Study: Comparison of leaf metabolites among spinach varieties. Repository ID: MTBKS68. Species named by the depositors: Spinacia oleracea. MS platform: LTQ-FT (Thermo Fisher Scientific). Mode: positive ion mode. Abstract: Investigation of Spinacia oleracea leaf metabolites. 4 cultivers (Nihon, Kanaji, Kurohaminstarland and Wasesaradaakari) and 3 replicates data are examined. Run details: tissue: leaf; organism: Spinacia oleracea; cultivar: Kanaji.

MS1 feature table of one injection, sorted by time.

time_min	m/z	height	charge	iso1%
13.64	1139.649	1.2e4	-	-
13.64	405.208	5.2e3	-	-
13.67	539.626	8.3e3	-	-
13.67	394.332	6.3e3	-	-
13.71	380.032	4.5e4	-	-
13.71	377.041	3.0e4	-	-
13.71	374.108	1.3e4	-	-
13.74	188.019	7.4e3	-	-
13.74	207.113	6.5e3	-	-
13.74	279.159	4.7e3	-	-
13.74	189.018	4.2e3	-	-
13.77	247.129	1.6e4	-	-
13.77	541.281	1.1e4	-	-
13.77	198.185	1.1e4	-	-
13.77	142.097	9.3e3	-	-
13.77	235.182	9.2e3	-	-
13.80	810.398	1.6e4	-	-
13.80	143.118	6.5e3	-	-
13.83	374.108	3.7e4	-	-
13.83	382.029	8.4e3	-	-
13.83	811.381	7.6e3	-	-
13.83	166.086	5.7e3	-	-
13.86	239.139	3.0e4	-	-
13.86	550.235	2.1e4	-	-
13.86	402.196	1.7e4	-	-
13.89	198.113	4.7e4	-	-
13.89	609.299	5.0e3	-	-
13.93	294.264	1.1e4	-	-
13.93	207.159	6.5e3	-	-
13.93	198.110	5.9e3	-	-
13.97	266.232	4.6e4	-	-
13.97	224.185	1.6e4	-	-
13.97	812.417	8.0e3	-	-
14.00	377.041	2.9e4	-	-
14.00	379.038	2.7e4	-	-
14.00	198.185	9.4e3	-	-
14.03	391.284	1.2e4	1	29
14.03	381.035	1.1e4	-	-
14.03	811.401	7.4e3	-	-
14.06	380.023	5.3e3	-	-
14.09	104.161	7.5e3	-	-
14.09	188.019	6.1e3	-	-
14.11	377.041	3.2e4	-	-
14.11	249.206	1.6e4	-	-
14.11	385.170	1.6e4	-	-
14.11	423.126	9.8e3	-	-
14.16	142.097	1.1e4	-	-
14.19	236.184	2.3e4	-	-
14.22	267.236	9.8e3	-	-
14.22	1140.651	8.5e3	-	-
14.25	609.263	1.3e4	-	-
14.25	810.900	1.2e4	-	-
14.25	553.261	6.8e3	-	-
14.28	359.154	4.8e4	-	-
14.28	566.154	1.2e4	-	-
14.28	198.185	1.1e4	-	-
14.28	142.097	9.5e3	-	-
14.28	726.359	8.6e3	-	-
14.31	550.249	3.4e4	-	-
14.31	664.201	1.3e4	-	-
14.33	208.115	3.2e4	-	-
14.38	637.859	3.7e4	-	-
14.38	377.041	2.8e4	-	-
14.38	637.659	2.6e4	-	-
14.38	253.448	2.4e4	-	-
14.41	717.301	4.6e4	-	-
14.41	373.170	2.1e4	-	-
14.44	323.636	3.7e4	-	-
14.44	414.284	2.4e4	-	-
14.44	433.127	1.3e4	-	-
14.47	377.041	3.3e4	-	-
14.47	460.194	2.6e4	-	-
14.50	103.556	1.8e4	-	-
14.50	556.362	1.7e4	-	-
14.50	103.556	1.4e4	-	-
14.50	698.335	1.3e4	-	-
14.54	547.248	2.6e4	-	-
14.54	103.556	1.4e4	-	-
14.54	208.110	1.2e4	-	-
14.57	394.335	1.8e4	-	-
14.57	810.879	1.8e4	-	-
14.60	384.115	2.8e4	-	-
14.63	188.018	6.0e3	-	-
14.66	651.451	4.0e4	-	-
14.66	651.251	3.0e4	-	-
14.66	651.050	2.5e4	-	-
14.66	651.651	2.3e4	-	-
14.76	249.206	1.6e4	-	-
14.76	304.640	6.7e3	-	-
14.80	266.232	4.0e4	-	-
14.80	376.029	1.7e4	-	-
14.80	382.029	7.6e3	-	-
14.83	609.263	1.2e4	-	-
14.83	541.281	1.0e4	-	-
14.89	391.284	1.3e4	-	-
14.89	394.324	5.8e3	-	-
14.89	726.359	5.3e3	-	-
14.93	637.244	3.3e4	-	-
14.93	637.044	2.4e4	-	-
14.93	636.843	2.2e4	-	-
14.93	637.444	1.6e4	-	-
14.93	224.185	1.4e4	-	-
14.93	142.097	1.2e4	-	-
14.93	516.229	1.0e4	-	-
14.93	267.097	8.0e3	-	-
14.93	1120.726	6.5e3	-	-
14.96	381.035	1.0e4	-	-
14.96	539.621	9.6e3	-	-
14.96	810.432	7.8e3	-	-
14.96	188.019	6.8e3	-	-
14.96	380.023	6.5e3	-	-
15.00	377.041	3.1e4	-	-
15.00	810.398	1.5e4	-	-
15.00	143.118	8.1e3	-	-
15.03	220.118	2.4e4	-	-
15.03	236.184	2.3e4	-	-
15.03	746.234	2.1e4	1	33
15.06	729.207	1.2e4	-	-
15.06	198.185	1.1e4	-	-
15.06	711.197	8.1e3	-	-
15.06	609.299	5.6e3	-	-
15.10	448.229	1.6e4	-	-
15.10	536.197	1.1e4	-	-
15.10	607.264	7.2e3	-	-
15.13	448.188	1.4e4	2	59
15.13	224.185	1.3e4	-	-
15.13	609.263	1.1e4	-	-
15.16	379.038	2.3e4	-	-
15.19	249.206	1.4e4	-	-
15.24	266.232	3.7e4	-	-
15.24	189.017	4.8e3	-	-
15.27	377.041	3.5e4	-	-
15.27	198.185	1.3e4	-	-
15.27	610.210	8.6e3	-	-
15.27	405.209	5.2e3	-	-
15.30	235.182	1.3e4	-	-
15.30	430.191	1.2e4	-	-
15.30	381.035	1.2e4	-	-
15.30	304.644	4.5e3	-	-
15.34	810.899	1.8e4	-	-
15.34	408.689	1.7e4	-	-
15.34	540.600	3.8e3	-	-
15.37	551.351	9.8e3	-	-
15.37	368.155	9.3e3	-	-
15.40	236.184	2.3e4	-	-
15.40	249.206	1.4e4	-	-
15.40	304.641	9.4e3	-	-
15.40	189.018	4.9e3	-	-
15.43	612.228	7.8e3	-	-
15.48	224.185	1.5e4	-	-
15.48	207.113	7.5e3	-	-
15.51	379.038	2.5e4	-	-
15.51	142.097	1.5e4	-	-
15.51	629.258	1.1e4	-	-
15.51	1139.649	1.0e4	-	-
15.51	1120.727	7.4e3	-	-
15.51	435.225	6.6e3	-	-
15.54	376.029	1.8e4	-	-
15.54	539.625	9.6e3	-	-
15.54	359.750	9.2e3	-	-
15.54	380.023	8.3e3	-	-
15.54	539.610	7.5e3	-	-
15.54	621.276	6.2e3	-	-
15.63	249.206	1.7e4	-	-
15.63	1140.653	8.5e3	-	-
15.63	378.042	6.6e3	-	-
15.63	377.032	4.9e3	-	-
15.67	266.232	4.1e4	-	-
15.67	818.412	5.9e3	-	-
15.67	304.636	3.7e3	-	-
15.72	379.038	2.5e4	-	-
15.72	1101.694	2.0e4	-	-
15.72	224.185	1.4e4	-	-
15.72	188.019	9.1e3	-	-
15.72	470.357	8.4e3	-	-
15.72	753.065	8.0e3	-	-
15.72	143.118	6.1e3	-	-
15.78	142.097	1.4e4	-	-
15.81	1118.721	3.1e4	-	-
15.81	377.041	2.8e4	-	-
15.81	810.399	1.7e4	-	-
15.81	249.206	1.3e4	-	-
15.85	645.249	4.6e4	-	-
15.85	536.197	2.6e4	-	-
15.88	609.263	1.3e4	-	-
15.88	215.848	7.2e3	-	-
15.88	903.230	6.6e3	-	-
15.96	540.612	3.7e4	-	-
15.96	236.184	2.1e4	-	-
15.96	256.175	1.5e4	-	-
15.96	269.814	6.1e3	-	-
16.00	377.041	3.3e4	-	-
16.00	294.264	1.2e4	-	-
16.00	198.185	1.1e4	-	-
16.00	596.254	8.1e3	-	-
16.06	249.206	1.3e4	-	-
16.06	1495.701	1.2e4	-	-
16.06	382.029	9.7e3	-	-
16.06	474.218	9.6e3	-	-
16.09	951.260	2.3e4	-	-
16.09	609.262	1.2e4	-	-
16.09	359.750	8.3e3	-	-
16.09	195.087	8.1e3	-	-
16.12	376.042	1.4e4	-	-
16.12	325.149	1.2e4	-	-
16.12	559.296	1.0e4	-	-
16.12	405.459	4.7e3	-	-
16.17	786.163	2.9e4	1	25
16.20	342.175	2.6e4	-	-
16.20	142.097	1.6e4	-	-
16.20	393.585	9.7e3	-	-
16.24	266.232	4.3e4	-	-
16.24	594.240	1.2e4	-	-
16.27	336.816	4.5e4	-	-
16.27	356.155	8.2e3	-	-
16.30	339.128	8.1e3	-	-
16.30	818.412	7.8e3	-	-
16.32	377.041	3.7e4	-	-
16.32	1119.724	1.8e4	1	50
16.32	609.263	1.2e4	1	41
16.32	518.737	9.5e3	-	-
16.32	346.156	5.6e3	-	-
16.35	386.201	1.8e4	-	-
16.40	517.227	4.8e4	-	-
16.40	346.160	4.7e4	3	42
16.40	413.141	3.4e4	-	-
16.40	379.038	2.7e4	-	-
16.40	198.185	1.0e4	-	-
16.40	552.265	8.9e3	-	-
16.46	249.206	1.5e4	-	-
16.46	239.212	4.9e3	-	-
16.50	236.184	2.6e4	-	-
16.53	307.168	1.1e4	-	-
16.53	810.447	4.8e3	-	-
16.57	380.023	5.6e3	-	-
16.62	469.353	1.6e4	-	-
16.62	470.356	9.7e3	-	-
16.62	1123.676	8.4e3	-	-
16.69	540.946	2.6e4	-	-
16.69	376.043	1.4e4	-	-
16.72	236.184	2.6e4	-	-
16.72	356.155	2.3e4	-	-
16.72	732.270	1.5e4	-	-
16.76	811.436	6.0e3	-	-
16.76	189.018	5.9e3	-	-
16.79	198.185	1.1e4	-	-
16.83	461.205	2.9e4	-	-
16.83	710.191	9.0e3	-	-
16.86	607.264	8.2e3	-	-
16.89	236.184	2.5e4	-	-
16.89	142.097	1.5e4	-	-
16.89	206.094	9.8e3	-	-
16.92	1495.706	2.0e4	-	-
16.92	102.548	1.8e4	-	-
16.95	102.549	2.1e4	-	-
16.95	394.336	1.3e4	-	-
16.95	205.120	1.1e4	-	-
16.95	593.179	9.6e3	-	-
16.98	453.295	2.3e4	-	-
16.98	605.281	2.0e4	-	-
16.98	102.549	2.0e4	-	-
16.98	249.206	1.5e4	-	-
17.01	811.918	2.2e4	-	-
17.01	394.330	1.5e4	-	-
17.08	791.642	4.6e4	-	-
17.08	406.134	3.2e4	-	-
17.08	810.398	1.9e4	-	-
17.08	142.097	1.7e4	-	-
17.12	224.185	1.5e4	-	-
17.12	235.182	1.3e4	-	-
17.12	609.264	1.2e4	-	-
17.15	236.184	2.5e4	-	-
17.15	455.175	1.2e4	-	-
17.15	188.019	6.9e3	-	-
17.18	810.433	9.5e3	-	-
17.18	610.211	9.0e3	-	-
17.21	1118.721	2.6e4	-	-
17.21	386.202	2.3e4	-	-
17.25	266.232	4.6e4	-	-
17.25	508.239	1.6e4	-	-
17.25	189.018	7.9e3	-	-
17.30	1095.674	2.5e4	-	-
17.30	473.201	1.8e4	-	-
17.30	235.177	1.4e4	-	-
17.30	391.284	1.2e4	-	-
17.30	294.264	1.2e4	-	-
17.33	550.176	4.5e4	-	-
17.33	1095.476	1.8e4	-	-
17.33	470.357	7.1e3	-	-
17.36	786.248	1.7e4	-	-
17.36	224.185	1.3e4	-	-
17.36	267.236	8.0e3	-	-
17.40	249.206	1.6e4	-	-
17.40	280.248	6.1e3	-	-
17.40	810.448	3.1e3	-	-
17.43	775.192	1.7e4	-	-
17.43	377.033	3.8e3	-	-
17.47	288.133	1.7e4	-	-
17.47	143.118	7.0e3	-	-
17.47	811.436	6.4e3	-	-
17.54	645.249	2.8e4	-	-
17.54	1303.376	2.2e4	-	-
17.54	324.207	1.1e4	-	-
17.54	389.107	9.8e3	-	-
17.57	224.185	1.4e4	-	-
17.57	406.134	1.1e4	-	-
17.57	188.019	6.2e3	-	-
17.60	268.081	4.4e4	-	-
17.60	457.112	3.3e4	-	-
17.60	285.108	1.0e4	-	-
17.60	607.264	6.9e3	-	-
17.60	378.042	6.2e3	-	-
17.66	142.097	1.7e4	-	-
17.66	609.224	4.8e3	-	-
17.70	1112.081	2.3e4	-	-
17.70	1111.680	1.4e4	-	-
17.70	609.420	3.6e3	-	-
17.74	1111.881	2.5e4	-	-
17.74	224.185	1.4e4	-	-
17.74	195.088	7.2e3	-	-
17.74	189.018	4.8e3	-	-
17.78	810.399	1.8e4	-	-
17.78	207.159	6.5e3	-	-
17.78	376.045	5.1e3	-	-
17.81	540.946	3.0e4	-	-
17.81	440.148	2.5e4	-	-
17.81	399.165	1.4e4	-	-
17.81	1054.383	1.2e4	-	-
17.81	801.244	9.8e3	-	-
17.84	818.271	3.9e4	1	24
17.84	810.433	1.1e4	-	-
17.84	382.029	8.3e3	-	-
17.88	266.232	4.1e4	-	-
17.88	811.381	6.9e3	-	-
17.91	951.261	4.3e4	-	-
17.91	804.291	8.8e3	-	-
17.91	812.418	8.3e3	-	-
17.99	611.287	2.0e4	-	-
18.01	377.041	3.7e4	-	-
18.01	607.202	1.9e4	-	-
18.04	378.031	1.7e4	-	-
18.06	573.312	4.4e4	-	-
18.06	344.134	3.4e4	-	-
18.09	810.378	1.7e4	-	-
18.12	637.424	4.0e4	-	-
18.12	1061.699	3.7e4	-	-
18.12	269.813	3.4e4	-	-
18.12	1495.701	3.0e4	-	-
18.12	539.621	2.9e4	-	-
18.12	1049.607	2.9e4	-	-
18.12	359.753	2.7e4	-	-
18.16	142.097	3.4e4	-	-
18.16	359.749	2.5e4	-	-
18.16	269.809	2.3e4	-	-
18.16	381.035	1.7e4	-	-
18.21	376.042	2.1e4	-	-
18.21	224.185	1.5e4	-	-
18.24	266.232	4.7e4	-	-
18.24	379.038	2.9e4	-	-
18.27	406.164	1.4e4	-	-
18.27	610.211	7.4e3	-	-
18.30	631.226	1.9e4	-	-
18.30	451.163	1.9e4	-	-
18.30	471.186	1.8e4	-	-
18.30	376.029	1.5e4	-	-
18.30	249.206	1.5e4	-	-
18.33	671.181	2.8e4	-	-
18.33	506.223	1.7e4	-	-
18.36	380.023	5.7e3	-	-
18.39	236.184	3.2e4	-	-
18.39	1029.654	2.8e4	3	95
18.39	811.380	9.0e3	2	57
18.44	376.032	2.8e4	-	-
18.44	540.602	6.0e3	-	-
18.48	951.261	2.6e4	-	-
18.48	469.354	1.6e4	-	-
18.48	541.281	1.2e4	-	-
18.48	324.207	9.3e3	-	-
18.51	376.042	1.9e4	-	-
18.51	810.398	1.8e4	-	-
18.51	249.206	1.7e4	-	-
18.51	609.264	1.6e4	-	-
18.51	198.185	1.3e4	-	-
18.51	378.026	9.3e3	-	-
18.51	304.641	6.8e3	-	-
18.56	266.232	4.5e4	-	-
18.56	391.284	1.0e4	-	-
18.62	394.332	1.0e4	-	-
18.65	634.024	4.2e4	-	-
18.65	633.824	4.0e4	-	-
18.65	521.697	3.7e4	-	-
18.65	634.225	3.1e4	-	-
18.65	521.685	2.5e4	-	-
18.65	394.325	2.2e4	-	-
18.65	539.617	2.2e4	-	-
18.65	1102.699	1.7e4	-	-
18.65	382.029	1.1e4	-	-
18.68	1043.443	3.7e4	3	99
18.68	582.276	3.3e4	-	-
18.68	142.097	2.7e4	-	-
